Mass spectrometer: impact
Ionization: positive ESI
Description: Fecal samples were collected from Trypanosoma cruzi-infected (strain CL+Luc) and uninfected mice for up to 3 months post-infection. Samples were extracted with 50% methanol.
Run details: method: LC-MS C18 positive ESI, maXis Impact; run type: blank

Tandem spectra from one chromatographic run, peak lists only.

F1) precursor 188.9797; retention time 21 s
m/z: 177.0088 174.9807 160.9789 159.9804 158.9887 156.9835 134.9465 121.9701 121.0143 120.9707 113.9708 102.9748 84.9668 84.9414
Int.: 177 314 169 234 278 149 181 226 210 161 169 258 1000 149

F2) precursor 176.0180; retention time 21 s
m/z: 156.9661 140.9655 126.0039 125.0118 122.0717 116.9872 107.1439 107.0003 106.9834 102.9752 97.0146 88.9601 84.9675 79.0067
Int.: 573 254 286 380 178 258 192 249 178 324 427 296 1000 239

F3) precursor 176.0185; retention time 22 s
m/z: 172.9774 156.9688 152.9603 149.0489 140.9615 138.9719 120.0294 108.9648 97.0152 97.0005 88.9585 84.9666 79.0021 77.0492
Int.: 366 1000 528 282 218 401 268 218 451 247 620 908 317 232

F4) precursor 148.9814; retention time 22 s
m/z: 142.9884 139.0372 134.9845 132.1083 125.0089 123.0276 122.0226 108.9208 104.0115 102.9759 97.0020 84.9664 77.0469 76.9897
Int.: 251 98 85 111 176 88 140 78 121 466 169 1000 75 117

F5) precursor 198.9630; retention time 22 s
m/z: 194.9934 190.0817 188.9820 176.9840 174.9803 170.9667 158.9896 156.9702 152.9529 132.9605 125.0038 108.0159 84.9643 79.0045
Int.: 248 144 180 941 1000 221 140 261 185 167 360 180 153 212

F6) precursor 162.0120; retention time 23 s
m/z: 152.9605 145.9980 142.9885 133.9831 124.9802 119.0329 115.0104 108.9632 104.0021 97.0048 94.9973 84.9660 81.0770 76.9868
Int.: 263 114 1000 568 168 102 149 152 355 213 270 190 95 108

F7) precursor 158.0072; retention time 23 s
m/z: 143.9886 142.9908 134.9480 133.9860 125.0079 124.9822 116.9758 115.9738 106.9980 104.0010 97.9725 97.0135 94.9980 79.0078
Int.: 110 1000 48 373 108 125 69 53 103 73 109 238 63 52

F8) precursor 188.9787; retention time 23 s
m/z: 182.9959 174.9869 158.9916 144.0030 141.9706 125.9977 123.9752 121.9712 116.9870 115.0480 106.9938 102.9784 88.0316 84.9662
Int.: 60 102 110 123 67 83 60 119 62 69 67 152 77 1000

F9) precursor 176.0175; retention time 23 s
m/z: 170.9642 158.9749 156.9650 152.9543 144.9858 141.9429 138.9668 135.0071 125.0074 115.9747 102.9750 97.0126 95.0171 84.9670
Int.: 472 285 694 233 477 202 238 197 269 166 254 249 207 1000

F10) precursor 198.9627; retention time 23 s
m/z: 194.9944 192.9832 188.9797 183.9611 176.9873 175.9801 174.9821 158.9722 156.9697 144.9738 109.1063 98.0198 92.0645 84.9663
Int.: 166 284 143 107 481 97 1000 130 102 102 77 82 84 284

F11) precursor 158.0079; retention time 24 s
m/z: 151.9949 143.9877 142.9896 133.9842 125.0073 124.9807 116.9811 115.9735 113.0101 106.9983 97.9778 97.0126 90.9554 79.0034
Int.: 57 68 1000 499 112 79 48 53 70 59 73 200 62 92

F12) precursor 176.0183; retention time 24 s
m/z: 170.9654 158.9759 156.9628 152.9559 149.0255 138.9654 134.9378 125.0063 106.9989 97.0156 96.9981 95.0188 84.9661 79.0044
Int.: 376 340 422 486 559 440 413 642 394 486 367 569 1000 807

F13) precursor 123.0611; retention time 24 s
m/z: 123.0609 109.0592 107.0158 105.0780 104.0028 99.9536 97.0134 96.0468 93.0256 88.0287 84.9546 80.9992 80.0581 78.0362
Int.: 1000 80 46 54 275 52 57 160 92 92 37 95 742 80

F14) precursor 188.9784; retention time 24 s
m/z: 179.9706 171.9799 170.9953 164.9886 158.9859 149.8868 138.9825 131.9803 120.9746 114.0626 113.9700 102.9756 84.9673 79.0019
Int.: 100 110 91 110 138 160 97 91 94 91 113 235 1000 135

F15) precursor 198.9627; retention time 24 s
m/z: 194.9922 192.9773 183.1091 176.9846 175.9852 174.9826 170.9710 158.9755 156.9693 143.0088 138.9652 114.9783 97.0144 84.9682
Int.: 165 217 158 522 228 1000 165 316 235 173 180 173 287 302

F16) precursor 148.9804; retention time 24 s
m/z: 147.0382 127.9153 124.9900 122.0242 114.9677 105.0109 102.9749 99.0055 89.0011 88.9609 86.9985 86.0213 84.9668 74.9868
Int.: 115 97 93 168 100 171 153 165 103 265 93 109 1000 103

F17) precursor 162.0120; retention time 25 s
m/z: 152.9556 142.9904 133.9859 133.0147 127.0463 124.9794 117.9809 104.9988 104.0021 102.9755 101.9599 97.0017 92.9542 84.9653
Int.: 147 1000 419 113 102 164 108 193 351 145 99 258 108 190

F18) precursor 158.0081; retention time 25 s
m/z: 151.9946 143.9861 142.9898 134.9485 133.9857 124.9771 113.9708 106.9994 104.0014 100.9471 97.0149 90.9553 79.0032 74.9600
Int.: 108 78 1000 96 702 179 75 87 105 77 309 110 80 61

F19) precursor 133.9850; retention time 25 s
m/z: 133.9868 124.9811 123.0191 122.0183 118.9247 115.9828 112.9130 106.9973 104.0024 97.9687 97.0119 90.9533 81.9668 78.9933
Int.: 1000 447 179 179 203 309 211 268 715 236 837 187 195 268

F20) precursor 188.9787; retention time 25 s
m/z: 174.9763 159.9781 158.9953 152.9846 125.9979 121.9673 120.9834 120.9710 118.9444 106.9888 105.0396 102.9763 99.0092 84.9664
Int.: 195 121 106 128 113 241 245 238 145 202 99 223 117 1000

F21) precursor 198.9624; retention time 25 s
m/z: 194.9948 192.9855 184.9769 176.9864 175.9788 174.9813 170.9639 158.9739 156.9766 146.9667 138.9579 96.9474 95.0179 84.9670
Int.: 146 152 94 335 162 1000 126 186 174 110 104 78 84 224

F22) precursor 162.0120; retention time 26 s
m/z: 155.0681 151.9811 143.9906 142.9907 134.0282 133.9879 121.9616 116.9376 116.0095 108.0011 104.0009 94.9936 84.9659 81.0760
Int.: 67 71 67 1000 65 213 75 144 69 58 250 58 248 69

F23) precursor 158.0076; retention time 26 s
m/z: 152.9604 142.9896 134.9831 134.9472 133.9857 125.0081 124.9788 107.0017 106.9682 104.0028 97.0117 94.9976 90.9544 79.0041
Int.: 95 1000 68 53 429 223 155 116 53 178 189 83 56 163

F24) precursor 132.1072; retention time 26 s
m/z: 123.9896 119.0257 113.0070 110.9826 105.0022 104.0014 99.0500 99.0097 93.0296 88.0273 86.1047 85.9530 84.9678 78.9925
Int.: 200 187 187 245 213 194 213 271 271 232 342 161 1000 174

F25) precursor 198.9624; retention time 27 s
m/z: 194.9914 193.9868 192.9867 176.9849 175.9780 174.9812 158.9779 156.9695 135.9496 116.9355 114.9789 106.9985 90.9538 84.9659
Int.: 120 113 138 602 172 1000 271 229 94 91 98 157 137 175

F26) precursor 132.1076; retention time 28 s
m/z: 124.9820 120.9875 106.0220 104.0004 102.9757 99.0115 94.9969 93.0259 90.9536 90.0272 86.1025 84.9668 84.9478 84.0515
Int.: 101 105 140 125 249 183 113 113 179 105 1000 915 152 140

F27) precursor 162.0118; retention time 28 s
m/z: 142.9898 133.9863 131.0084 127.1388 124.9794 123.0077 115.9756 115.0030 108.0046 105.0007 104.0015 93.0258 89.9698 84.9626
Int.: 1000 760 75 88 235 73 100 107 68 88 228 80 115 147

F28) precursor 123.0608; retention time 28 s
m/z: 123.0620 106.0379 104.0022 96.0507 94.0044 93.0005 88.0047 85.9901 84.9672 82.9901 81.0587 80.0570 79.0237 78.0391
Int.: 603 50 131 125 33 48 62 53 45 43 58 1000 52 90

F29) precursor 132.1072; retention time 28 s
m/z: 127.0052 125.9892 113.9706 107.9569 102.9798 100.9477 95.9959 94.9967 87.0035 86.1032 86.0670 84.9669 80.9998 79.0013
Int.: 157 114 131 119 326 119 123 110 114 1000 114 839 144 114

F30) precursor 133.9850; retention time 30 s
m/z: 133.9853 131.0079 124.9828 123.0066 116.9780 115.9672 106.9700 103.9986 99.0151 97.0168 91.0614 85.9920 79.0014 74.9316
Int.: 1000 92 316 89 100 78 119 132 103 78 86 86 149 70

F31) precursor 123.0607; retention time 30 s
m/z: 123.0620 115.9745 115.0117 113.0097 106.0332 105.0515 102.0215 98.9987 97.0083 96.0544 80.0570 78.0402
Int.: 1000 119 35 62 37 39 47 47 62 78 591 115

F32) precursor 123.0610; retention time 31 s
m/z: 123.0617 115.9765 106.0775 105.0261 97.9794 97.0174 96.0497 95.0528 88.9578 85.9931 80.0568 79.0029 78.9905 78.0408
Int.: 1000 57 75 75 73 108 219 55 95 63 755 61 63 292

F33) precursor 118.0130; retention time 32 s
m/z: 115.0130 113.0032 112.0202 104.0496 104.0263 104.0026 97.0004 94.9989 90.9569 86.1042
Int.: 35 40 34 29 29 1000 133 104 24 26

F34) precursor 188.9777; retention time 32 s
m/z: 170.9666 156.9664 148.9812 138.9899 135.0863 133.9863 133.0573 121.9724 108.9683 107.9608 106.9991 102.9742 88.9966 84.9668
Int.: 157 123 127 93 96 99 102 120 133 114 99 170 96 1000

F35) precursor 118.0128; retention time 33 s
m/z: 113.0049 104.0028 100.9973 98.9807 97.0023 94.9968 91.0614 85.9945 78.9951 77.9894
Int.: 196 1000 84 36 243 237 84 89 67 73

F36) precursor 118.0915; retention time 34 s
m/z: 118.0910 115.0145 113.0071 108.9640 105.0091 104.0015 97.0019 96.0981 94.9968 87.0523 85.9919 78.9884
Int.: 157 38 76 55 26 1000 143 58 311 47 43 29

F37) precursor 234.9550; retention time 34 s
m/z: 234.9554 216.9471 213.9234 212.9295 210.9486 204.9474 203.9408 198.9355 186.9363 184.9855 169.9389 165.8948 122.9954 84.9663
Int.: 1000 63 71 71 73 128 254 118 124 87 75 65 69 146

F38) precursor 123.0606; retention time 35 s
m/z: 123.0600 105.0729 105.0497 99.9602 99.0125 97.0020 96.0511 88.9601 88.0249 84.9662 81.0623 80.9905 80.0574 78.0409
Int.: 1000 50 131 58 63 90 86 46 42 148 155 48 578 102

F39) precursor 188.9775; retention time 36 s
m/z: 188.9778 170.9904 141.9734 131.9720 124.9807 121.9709 120.9720 120.0865 118.9485 116.0593 106.9703 91.9558 84.9659 74.9601
Int.: 67 63 79 63 63 166 74 74 142 67 72 81 1000 76

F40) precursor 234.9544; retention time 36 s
m/z: 234.9547 232.9700 216.9472 204.9540 198.9330 192.9163 186.9328 174.9890 170.9695 169.9350 168.9821 168.9430 98.9841 84.9667
Int.: 1000 55 199 116 179 52 67 101 91 86 93 52 57 127

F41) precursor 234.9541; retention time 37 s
m/z: 234.9542 219.9395 216.9479 213.9253 208.9647 206.9467 203.9427 202.9545 201.9303 198.9316 193.9563 168.9781 168.9393 117.0096
Int.: 1000 64 69 82 49 48 66 51 58 126 48 59 62 56

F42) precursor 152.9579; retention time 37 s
m/z: 152.9575 134.9476 119.0236 116.9334 110.0637 107.9572 104.0034 100.9578 97.9988 91.0291 88.0066 85.9493 82.0740 76.9865
Int.: 1000 455 117 172 141 90 427 124 176 203 90 90 90 117

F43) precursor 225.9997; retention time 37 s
m/z: 201.9405 184.9744 174.9888 174.0405 165.9778 156.9788 155.9785 140.9830 138.9670 135.9466 117.9857 117.9677 116.9785 113.9714
Int.: 135 599 1000 117 120 212 142 175 172 106 314 120 387 146

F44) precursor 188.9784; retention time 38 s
m/z: 170.9680 161.0184 158.9828 152.9561 145.0394 137.0404 129.0775 121.9731 118.9486 102.9746 100.9990 97.0142 85.0688 84.9668
Int.: 167 95 107 98 86 84 88 149 112 174 79 140 86 1000

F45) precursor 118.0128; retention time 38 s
m/z: 115.0117 114.0107 112.9980 104.0017 103.0545 97.0156 97.0004 95.0003 94.9519 91.0601 85.9934 85.9493
Int.: 122 73 56 1000 37 69 64 114 54 36 114 56

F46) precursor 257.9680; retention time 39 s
m/z: 254.9546 252.9604 236.9379 234.9553 230.9344 216.9465 201.0120 198.9309 174.9943 142.9883 136.9570 133.9830 115.0130 84.9638
Int.: 321 642 209 1000 233 246 149 274 246 781 177 586 251 191

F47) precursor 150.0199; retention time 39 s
m/z: 150.0184 137.9815 127.0029 123.0187 120.9628 105.0097 104.0046 102.9757 99.0081 88.9993 87.0031 84.9673 81.0037 79.0035
Int.: 234 118 188 155 112 286 184 204 247 132 128 1000 128 158

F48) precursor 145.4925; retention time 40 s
m/z: 142.9890 134.9836 133.9869 124.9780 118.0721 105.9999 104.0058 102.9797 96.9995 94.9950 86.9728 84.9664 83.0755 79.0042
Int.: 1000 61 612 161 74 79 72 105 68 65 70 349 67 54

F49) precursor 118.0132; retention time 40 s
m/z: 114.9343 113.0072 105.0057 104.0031 102.0213 97.0018 94.9970 93.9659 85.9913 74.9807
Int.: 35 110 79 1000 62 106 375 71 181 60

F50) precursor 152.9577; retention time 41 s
m/z: 152.9585 134.9476 128.9943 125.9670 119.0404 116.9382 112.0085 107.0107 104.0019 103.0114 99.0071 97.0166 94.9994 79.0050
Int.: 854 1000 222 150 261 269 145 145 389 137 137 235 175 265

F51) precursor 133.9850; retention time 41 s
m/z: 133.9852 124.9789 118.0685 116.9356 115.9768 114.0044 109.0553 106.9638 104.0040 97.0152 95.0575 94.9973 92.0232 75.0345
Int.: 1000 128 60 142 109 65 63 83 281 197 58 183 69 58

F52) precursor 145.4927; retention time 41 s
m/z: 142.9905 135.9846 133.9871 133.9473 131.0040 125.9802 124.9855 115.9734 100.0826 99.0258 97.0155 87.9609 84.9659 78.9923
Int.: 1000 81 488 66 55 98 70 123 55 72 72 57 72 55

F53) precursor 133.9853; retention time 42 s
m/z: 133.9847 128.0542 123.0178 119.0421 117.9400 116.9371 115.9771 108.0047 106.9677 105.0498 104.0028 99.0607 97.0013 76.9857
Int.: 1000 90 115 74 95 178 217 160 147 72 429 72 162 81

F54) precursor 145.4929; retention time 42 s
m/z: 143.9848 142.9903 134.1463 133.9857 119.0676 115.9786 113.0065 104.0017 102.0649 100.1182 86.9629 86.0073 85.9705 84.9667
Int.: 85 1000 117 945 87 95 87 124 75 85 142 75 132 368

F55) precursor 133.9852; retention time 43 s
m/z: 133.9855 124.9804 116.9377 115.9775 113.0039 107.0917 106.9669 104.0000 97.9664 97.0013 94.9985 90.0275 87.1052 79.0038
Int.: 1000 221 257 131 139 87 85 161 90 249 191 98 79 123

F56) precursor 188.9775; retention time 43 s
m/z: 166.9680 165.0164 163.9841 156.0850 152.9589 146.9775 136.9590 128.9944 121.9851 120.9852 102.9776 94.9543 84.9667 82.9592
Int.: 83 100 93 80 83 73 77 80 80 77 170 113 1000 73

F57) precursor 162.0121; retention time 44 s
m/z: 151.9857 146.9822 142.9902 134.9442 133.9858 126.9715 118.0308 115.9771 105.0500 104.0022 97.0132 95.0145 94.9971 84.9661
Int.: 94 91 1000 99 307 102 105 159 91 97 153 80 318 349

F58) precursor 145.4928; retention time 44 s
m/z: 142.9900 142.9709 133.9856 125.9781 124.9808 120.9862 115.9729 104.0038 102.9535 95.0162 94.9956 87.9995 85.9898 84.9679
Int.: 1000 191 902 90 121 90 128 188 75 136 121 95 85 196

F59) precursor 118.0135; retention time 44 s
m/z: 115.0249 104.0025 103.9803 99.0275 97.0027 96.0015 95.0227 94.9965 90.9532 85.9899 83.0514 81.9853 78.9922 76.9867
Int.: 45 1000 43 48 430 48 35 220 34 40 46 57 82 94

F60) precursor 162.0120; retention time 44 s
m/z: 152.9569 142.9893 138.9797 135.0071 134.9479 133.9851 124.9785 115.9723 104.0029 103.0317 102.9790 86.0110 84.9653 84.0211
Int.: 211 1000 76 90 131 256 127 76 391 88 92 80 82 74
